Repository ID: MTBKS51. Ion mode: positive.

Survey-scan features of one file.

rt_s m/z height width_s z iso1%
42 146.168 1.9e2 5 1 14
43 111.013 2.9e2 4 - -
43 128.023 1.8e2 4 - -
43 110.003 7.5e2 2 - -
43 223.991 3.9e2 4 - -
43 200.975 3.0e2 4 - -
43 112.009 2.8e2 4 - -
43 198.943 2.7e2 3 - -
43 182.966 2.5e2 3 - -
44 114.103 3.0e2 3 - -
45 131.130 3.3e2 4 - -
46 320.866 8.0e2 2 - -
46 488.784 3.1e2 2 - -
47 886.517 3.5e2 2 - -
47 1222.361 2.5e2 2 - -
47 1304.335 1.7e2 2 - -
47 290.846 3.3e3 3 - -
47 542.724 1.8e3 3 1 10
47 458.765 1.3e3 3 - -
47 292.848 1.2e3 4 - -
47 716.603 7.4e2 2 - -
47 632.645 7.3e2 2 - -
47 460.765 6.7e2 3 - -
47 800.562 5.5e2 2 - -
47 548.687 5.2e2 3 - -
47 802.561 4.7e2 2 - -
47 884.523 4.2e2 2 - -
47 464.727 4.1e2 2 - -
47 710.646 3.8e2 2 - -
47 626.684 3.6e2 3 - -
47 794.604 3.6e2 3 - -
47 968.482 3.4e2 2 - -
47 1054.440 3.2e2 2 - -
47 806.529 3.0e2 2 - -
47 878.557 2.8e2 2 - -
47 374.808 2.5e2 3 - -
47 546.723 2.4e2 3 - -
47 628.686 2.3e2 3 - -
47 466.721 2.2e2 3 - -
47 804.555 1.9e2 2 - -
47 291.854 1.7e2 3 - -
48 206.882 1.9e3 3 - -
48 122.924 1.2e3 3 - -
48 208.888 6.9e2 4 - -
48 418.731 2.9e2 2 - -
48 124.926 2.4e2 4 - -
48 638.617 2.4e2 3 - -
48 251.035 6.1e2 3 - -
49 251.031 1.2e3 4 - -
49 181.964 8.0e2 2 - -
49 112.898 4.2e2 2 - -
49 418.953 2.9e2 3 - -
49 334.993 2.3e2 2 - -
49 208.976 7.8e2 2 - -
49 213.077 4.2e2 3 - -
50 296.067 5.2e2 2 - -
50 323.942 4.0e2 2 - -
50 139.918 3.9e2 2 - -
50 222.032 2.2e2 2 - -
50 175.118 8.2e2 3 - -
50 147.078 4.7e2 3 - -
51 258.112 2.7e2 4 - -
51 104.102 6.6e2 4 - -
52 148.062 4.5e2 3 - -
52 219.028 4.2e2 4 - -
53 455.112 3.9e2 3 1 16
55 323.076 2.2e2 2 - -
55 263.015 8.5e2 8 - -
55 723.183 6.9e2 3 - -
55 458.182 5.2e2 2 - -
55 117.075 2.2e2 2 - -
55 175.121 1.7e2 9 - -
56 382.080 7.0e2 4 - -
56 383.080 5.3e2 5 - -
56 244.094 5.2e2 3 1 16
56 490.174 2.7e2 2 1 28
56 783.207 2.7e2 2 - -
56 127.041 2.2e2 3 1 15
56 261.040 2.0e2 2 - -
56 343.123 1.9e2 2 - -
56 279.049 1.7e2 2 - -
56 145.053 1.7e2 3 - -
56 543.125 6.7e2 3 1 20
56 664.107 5.4e2 3 1 29
56 244.092 4.7e2 5 1 18
56 256.083 2.8e2 2 - -
56 124.041 2.2e2 2 - -
56 337.089 1.7e2 3 - -
58 465.964 2.0e2 6 - -
59 277.033 1.9e2 8 - -
69 318.041 1.8e2 17 1 19
78 118.087 2.4e2 3 - -
78 130.086 4.5e2 3 - -
87 309.096 6.1e2 9 - -
87 974.196 2.2e2 5 1 41
88 308.077 2.0e3 5 - -
88 310.091 3.8e2 8 - -
89 179.051 3.5e2 8 - -
89 482.104 2.0e2 7 1 26
96 318.043 2.2e2 8 1 16
97 280.087 2.3e2 8 1 17
97 332.998 1.9e2 12 - -
97 118.033 4.9e2 9 1 9
110 332.132 5.4e2 3 1 15
112 613.153 3.7e2 3 1 34
113 307.078 5.8e2 4 - -
113 182.083 3.0e2 4 1 14
113 307.583 1.9e2 4 - -
113 484.113 1.9e2 3 - -
113 165.057 1.8e2 4 - -
118 132.102 3.4e2 3 1 9
120 121.067 1.8e2 4 - -
122 147.050 1.8e2 3 - -
130 180.090 2.2e2 3 - -
132 316.003 1.8e2 6 - -
133 1094.101 2.9e2 5 1 52
133 294.100 2.4e3 4 - -
133 667.141 2.4e3 4 1 29
133 132.043 1.8e3 4 - -
133 374.055 7.9e2 4 1 16
133 747.096 5.9e2 4 1 30
133 1040.181 4.6e2 4 1 40
133 295.107 4.1e2 4 - -
133 133.055 2.7e2 5 - -
133 960.224 2.5e2 4 1 47
133 134.048 2.4e2 4 1 10
133 1120.134 2.2e2 3 1 38
133 296.103 1.9e2 4 - -
134 132.330 2.4e2 3 - -
135 691.099 1.7e2 6 - -
136 347.012 2.3e2 5 - -
136 427.977 1.9e2 8 1 22
138 538.119 8.4e2 3 1 25
144 226.072 4.7e2 3 1 21
145 210.077 5.2e2 3 1 14
153 240.052 4.1e2 3 - -
153 166.083 7.3e2 3 - -
162 220.120 2.2e2 3 - -
164 125.024 2.6e2 3 - -
169 400.144 7.2e2 3 1 15
169 238.094 6.8e2 3 - -
169 188.112 3.5e2 4 - -
169 534.017 2.3e2 3 - -
169 453.055 1.9e2 3 1 31
174 192.144 3.4e2 3 - -
175 146.065 4.0e2 3 1 11
175 361.031 1.8e2 4 - -
181 239.151 1.8e2 2 - -
187 392.146 2.0e2 4 - -
193 188.072 4.7e2 3 1 18
197 158.964 2.0e2 61 - -
199 502.985 2.8e2 5 1 23
199 422.022 1.9e2 5 - -
199 369.110 1.1e3 3 1 22
199 817.159 4.0e2 3 1 45
200 414.152 3.0e3 4 - -
200 252.104 2.2e3 4 - -
200 862.209 2.0e3 3 1 40
200 907.257 9.6e2 2 1 39
200 415.165 8.7e2 3 - -
200 416.160 5.9e2 3 - -
200 253.115 5.1e2 3 - -
200 381.140 4.9e2 3 - -
200 130.066 4.3e2 3 1 14
200 494.113 4.1e2 2 1 20
200 254.110 4.0e2 3 1 16
200 498.165 3.6e2 3 1 27
200 987.209 3.2e2 2 1 39
200 184.118 2.9e2 3 - -
200 208.067 2.6e2 3 - -
200 942.162 2.4e2 2 - -
200 623.170 1.7e2 3 - -
200 207.058 1.2e3 4 - -
200 202.124 8.5e2 3 - -
201 548.032 2.6e2 4 1 27
201 467.070 1.7e2 5 1 32
205 207.065 3.3e2 3 - -
209 249.089 2.7e2 3 - -
211 369.119 2.2e2 3 - -
213 757.207 2.1e2 2 1 43
213 279.135 3.3e2 3 - -
221 369.118 3.3e2 3 - -
223 741.217 3.6e3 2 1 36
224 595.159 9.3e2 3 1 30
224 433.110 5.6e2 2 1 27
224 182.065 3.1e2 3 - -
224 440.145 2.0e2 3 - -
229 790.268 3.8e2 3 1 43
229 795.220 3.2e2 3 1 44
229 440.037 3.2e2 4 - -
229 441.046 3.0e2 3 1 20
229 826.150 2.5e2 3 - -
229 411.089 1.8e2 4 1 28
229 225.073 1.5e3 2 - -
229 664.102 5.2e2 3 - -
229 635.147 4.5e2 2 1 29
229 208.075 4.4e2 3 - -
229 665.107 4.3e2 3 - -
229 607.135 4.1e2 2 2 60
229 404.155 3.8e2 3 1 20
229 827.156 3.4e2 3 1 39
229 386.121 3.3e2 4 - -
229 226.084 2.6e2 3 - -
229 800.191 2.5e2 3 2 63
229 425.084 2.0e2 2 - -
229 224.072 1.8e2 4 - -
229 207.419 1.8e2 3 - -
231 919.108 2.6e2 3 1 45
231 399.119 8.9e2 3 1 27
231 237.071 7.1e2 3 1 16
231 160.078 4.5e2 3 1 13
231 532.996 1.9e2 4 - -
234 193.128 3.5e2 3 1 14
234 209.158 2.0e2 3 1 9
237 404.153 4.5e2 3 1 23
237 440.038 2.3e2 3 - -
237 611.155 2.0e2 3 - -
238 757.207 8.7e2 3 1 39
238 207.065 6.2e2 3 - -
238 225.077 3.8e2 4 1 14
240 207.141 3.3e2 3 1 15
249 1343.330 1.8e3 3 1 65
255 595.157 2.6e3 3 1 35
255 433.111 3.9e2 3 - -
260 236.184 6.1e2 4 - -
261 575.169 3.0e2 3 1 35
266 399.121 5.1e2 3 1 26
266 237.071 4.8e2 3 1 18
266 160.078 3.9e2 3 - -
267 799.330 1.8e2 3 - -
276 579.163 3.7e3 3 1 34
276 433.108 1.8e3 3 1 26
279 503.188 2.3e2 3 - -
287 188.113 2.1e2 3 - -
292 207.052 1.9e3 3 - -
292 1075.147 1.4e3 4 1 49
292 1415.223 9.4e2 3 1 67
292 698.184 7.3e2 3 1 31
292 341.085 6.6e2 4 1 21
292 323.077 6.5e2 3 - -
292 1045.186 6.4e2 4 1 49
292 358.114 4.8e2 4 - -
292 1074.141 4.0e2 4 - -
292 175.042 3.8e2 4 1 15
292 681.154 3.8e2 3 1 32
292 703.139 3.3e2 3 1 38
292 1385.259 2.5e2 4 1 66
292 527.103 2.4e2 3 - -
292 1038.252 1.8e2 3 - -
292 700.149 1.8e2 4 - -
293 647.116 2.3e3 4 1 33
293 340.077 9.5e2 4 - -
293 735.078 7.9e2 4 1 37
293 208.075 7.2e2 4 1 19
293 207.414 6.3e2 2 - -
293 207.485 5.1e2 3 - -
293 225.079 4.0e2 4 - -
293 679.141 3.2e2 3 1 64
293 517.131 2.9e2 3 1 26
293 207.292 2.0e2 2 - -
293 633.102 2.0e2 4 1 37
293 325.060 2.8e2 5 1 28
296 561.154 3.2e2 4 1 33
297 735.076 8.5e2 3 1 37
297 358.112 7.2e2 4 1 21
297 734.070 4.4e2 3 - -
297 705.118 3.8e2 9 1 36
297 341.086 3.2e2 4 1 25
298 435.022 4.0e2 4 - -
298 395.005 3.4e2 4 - -
298 436.025 2.4e2 4 - -
307 191.147 1.8e2 3 1 17
312 222.101 5.1e2 3 1 16
312 384.150 3.3e2 3 - -
312 437.061 2.6e2 3 1 36
312 518.025 1.8e2 3 1 32
325 575.169 3.8e3 4 1 33
325 1202.373 1.1e3 4 1 59
325 592.174 4.4e2 5 1 51
325 207.068 2.8e2 5 - -
325 610.208 2.4e2 4 1 34
342 202.128 4.2e2 4 1 16
345 369.113 1.5e3 4 - -
345 370.122 3.5e2 5 1 27
345 592.172 2.9e2 5 1 36
345 207.068 2.9e2 5 1 16
345 351.108 2.1e2 5 1 25
354 236.114 9.6e2 6 1 17
354 398.165 6.3e2 5 1 21
354 138.130 1.8e2 5 - -
354 451.075 4.2e2 5 1 33
354 532.038 2.7e2 5 1 33
370 575.170 4.1e2 12 1 29
524 158.964 3.1e2 367 1 11
537 387.174 1.5e3 15 1 31
537 404.203 2.9e2 6 1 27
537 418.219 3.2e2 30 1 29
537 105.072 1.9e2 9 1 12
892 283.285 1.9e2 7 - -
895 282.277 7.5e2 11 1 26
896 508.476 1.8e2 8 - -
901 454.431 1.9e2 13 - -
903 468.447 2.2e2 19 - -
904 1241.506 3.7e2 7 1 70
906 621.255 5.5e3 8 1 42
906 677.180 1.9e2 8 1 65
906 550.526 1.7e2 21 - -
906 620.252 1.8e3 9 - -
908 468.444 2.6e2 9 - -
910 480.448 3.0e2 89 - -
911 482.459 3.0e2 23 - -
911 492.450 2.6e2 40 - -
913 184.988 2.9e2 87 - -
914 468.446 2.5e2 8 - -
914 466.432 2.4e2 75 - -
914 478.434 2.2e2 68 - -
915 111.523 2.0e2 52 - -
915 182.967 1.9e2 49 - -
916 139.990 3.4e2 56 - -
916 572.479 1.9e2 5 - -
917 112.017 5.7e2 59 - -
917 100.510 3.2e2 47 - -
918 143.964 1.8e2 54 - -
919 371.100 4.1e2 6 1 36
919 504.449 2.0e2 57 - -
919 554.168 1.9e2 6 1 58
919 593.266 1.1e3 7 1 43
920 111.017 9.4e2 128 - -
922 556.470 1.7e2 3 - -
924 496.477 3.8e2 78 - -
925 482.462 3.1e2 9 1 45
925 492.447 2.7e2 90 - -
925 580.563 1.8e2 4 - -
925 470.465 1.8e2 59 - -
927 452.410 1.9e2 21 - -
928 518.462 2.5e2 117 - -
930 494.464 3.5e2 87 - -
930 576.538 2.6e2 5 - -
933 506.464 3.4e2 93 - -
933 508.479 4.0e2 93 - -
933 468.443 2.4e2 15 1 42
935 558.492 1.9e2 32 - -
936 520.479 3.8e2 101 - -
936 498.493 2.3e2 32 - -
936 484.479 2.1e2 54 - -
936 511.493 1.9e2 6 - -
937 534.494 3.9e2 98 - -
937 565.541 1.9e2 22 - -
940 552.540 3.3e2 24 - -
940 523.497 2.1e2 39 - -
940 572.502 2.4e2 22 - -
940 616.568 1.7e2 11 - -
941 512.509 2.6e2 48 - -
941 468.444 2.1e2 17 - -
942 522.495 4.5e2 73 - -
943 548.508 4.1e2 157 - -
943 669.281 2.5e2 5 1 45
943 586.520 2.0e2 20 - -
944 560.507 3.1e2 158 - -
944 466.429 2.1e2 16 - -
944 525.511 2.1e2 32 - -
944 616.558 1.9e2 3 - -
945 536.509 4.7e2 84 1 50
945 511.496 1.8e2 12 - -
945 524.510 4.2e2 34 - -
945 574.524 3.1e2 52 - -
945 528.421 2.1e2 51 - -
946 538.523 4.4e2 148 - -
946 549.509 2.2e2 65 - -
946 622.611 1.8e2 33 - -
947 540.539 3.2e2 53 - -
947 526.524 2.8e2 30 1 45
947 524.507 4.4e2 53 - -
947 510.494 4.0e2 66 - -
947 509.480 2.0e2 72 - -
947 478.431 2.0e2 30 - -
948 552.538 4.2e2 111 - -
948 498.496 2.4e2 22 - -
948 600.532 2.3e2 15 - -
948 544.478 1.9e2 76 - -
948 584.507 1.8e2 5 - -
948 561.509 1.7e2 16 - -
948 550.525 4.7e2 64 1 52
948 614.516 2.7e2 10 - -
948 395.218 2.5e2 8 1 33
949 535.493 2.1e2 24 - -
949 521.477 1.9e2 131 - -
949 408.925 1.9e2 8 1 28
949 634.610 1.9e2 8 - -
950 556.456 1.8e2 10 - -
950 546.493 2.9e2 120 - -
950 586.519 2.3e2 20 - -
950 558.496 2.1e2 26 - -
951 562.523 4.1e2 152 - -
951 525.511 2.1e2 10 - -
951 596.599 1.8e2 16 - -
951 561.502 1.8e2 7 - -
952 567.557 1.7e2 27 - -
952 608.591 2.1e2 5 - -
952 507.466 1.8e2 29 - -
